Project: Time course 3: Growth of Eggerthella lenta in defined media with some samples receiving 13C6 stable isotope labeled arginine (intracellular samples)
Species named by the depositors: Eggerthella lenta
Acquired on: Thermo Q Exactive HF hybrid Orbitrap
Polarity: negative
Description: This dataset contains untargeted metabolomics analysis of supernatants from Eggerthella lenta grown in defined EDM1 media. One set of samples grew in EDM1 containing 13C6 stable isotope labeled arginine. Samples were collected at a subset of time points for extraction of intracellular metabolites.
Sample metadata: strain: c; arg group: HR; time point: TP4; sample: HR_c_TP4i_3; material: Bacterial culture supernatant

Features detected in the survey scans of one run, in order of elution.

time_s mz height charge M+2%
330 248.0804 2.2e4 - -
330 100.9051 1.3e4 - -
331 212.0635 1.6e4 - -
331 146.9076 1.5e4 - -
335 187.9093 3.1e4 - -
335 185.9496 1.7e4 - -
335 146.9980 1.5e4 - -
335 116.9286 1.8e5 - -
335 89.0245 1.4e5 1 34
335 146.0282 4.2e4 - -
335 193.0701 1.9e4 - -
335 148.9703 1.6e4 - -
336 61.9976 4.2e4 - -
336 212.0208 2.1e4 - -
336 212.1342 2.0e4 - -
336 189.9081 1.6e4 - -
336 112.9646 1.6e4 - -
336 146.9997 1.3e4 - -
336 214.9400 1.3e4 - -
338 187.8154 2.7e4 - -
338 146.9059 1.3e4 - -
338 128.0090 1.3e4 - -
339 116.9286 1.7e5 - -
339 190.8813 1.8e4 - -
339 80.9750 1.8e4 - -
340 84.0092 3.9e4 - -
341 118.0511 1.8e5 - -
342 146.9687 1.8e4 - -
342 100.9051 1.4e4 - -
342 214.8224 1.7e4 - -
344 89.0246 1.3e5 - -
344 187.8576 3.6e4 - -
344 212.1311 2.3e4 - -
347 140.9862 7.0e4 - -
347 101.9810 3.0e4 - -
348 146.9325 1.7e4 - -
348 190.8792 1.6e4 - -
348 100.9049 1.4e4 - -
350 164.0354 1.4e4 - -
351 94.9809 1.3e5 - -
